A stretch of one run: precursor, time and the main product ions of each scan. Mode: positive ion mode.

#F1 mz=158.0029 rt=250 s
125.003 (100), 106.992 (42), 97.008 (40), 78.997 (7)

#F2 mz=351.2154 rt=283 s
351.214 (100), 214.217 (6), 191.106 (6), 93.070 (5), 84.081 (5), 88.076 (5), 209.133 (5), 81.070 (5), 70.065 (5), 119.085 (4), 67.054 (4), 251.126 (3), 157.101 (3), 105.070 (3), 79.054 (3), 95.085 (3), 135.117 (3), 333.219 (3), 125.059 (3), 227.142 (3), 302.268 (3), 107.085 (3), 69.070 (2), 151.075 (2), 86.096 (2), 271.121 (2), 109.101 (2), 83.049 (2), 110.071 (2), 85.028 (2), 227.164 (2), 315.197 (2), 89.060 (2), 55.055 (2), 97.065 (2), 86.060 (2)

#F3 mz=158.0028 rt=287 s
125.003 (100), 106.992 (42), 97.008 (40), 78.997 (7), 57.070 (5), 71.086 (4)

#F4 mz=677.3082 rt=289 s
301.154 (100), 222.113 (76), 192.102 (43), 343.165 (39), 315.170 (34), 458.316 (30), 264.123 (26), 204.102 (21), 458.817 (14), 387.154 (14), 89.060 (11), 327.170 (10), 162.091 (8), 302.158 (7), 344.171 (7), 313.153 (7), 299.139 (6), 124.075 (6), 180.102 (6), 220.097 (5), 264.087 (5), 81.034 (5), 87.044 (5), 255.149 (5), 317.186 (4), 133.086 (4), 166.086 (4), 316.175 (4), 79.054 (4), 589.300 (4), 95.085 (4)

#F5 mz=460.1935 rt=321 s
391.146 (100), 373.136 (19), 414.162 (16), 409.157 (9), 392.149 (8), 396.151 (5)

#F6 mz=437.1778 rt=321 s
391.146 (100), 414.163 (17), 373.135 (16), 409.157 (12), 392.149 (8), 432.173 (7), 171.138 (5), 396.151 (4)

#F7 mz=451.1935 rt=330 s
405.162 (100), 387.151 (33), 428.179 (16), 423.173 (13), 177.091 (10), 406.165 (8), 446.189 (6), 410.167 (6), 95.086 (4), 81.070 (4)

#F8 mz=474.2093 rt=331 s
405.162 (100), 387.151 (40), 428.178 (14), 423.172 (9), 406.165 (7), 410.167 (6), 369.140 (5), 351.128 (4)

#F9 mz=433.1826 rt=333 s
405.162 (100), 387.151 (63), 387.653 (14), 423.172 (10), 406.165 (9), 378.146 (9), 351.128 (7), 388.153 (6), 428.178 (5), 119.084 (5), 396.157 (5), 369.140 (4)

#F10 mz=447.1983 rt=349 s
419.177 (100), 401.167 (97), 383.156 (17), 392.162 (16), 365.144 (11), 437.188 (8), 420.181 (8), 402.170 (8), 401.669 (7), 392.663 (6)

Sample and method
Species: Homo sapiens
Instrument: Q Exactive
Study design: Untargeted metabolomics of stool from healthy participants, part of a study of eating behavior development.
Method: C18 RP-UHPLC, Q Exactive, positive mode
Extract: ethanol-water (9:1)
Material: stool
Clinical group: healthy
Data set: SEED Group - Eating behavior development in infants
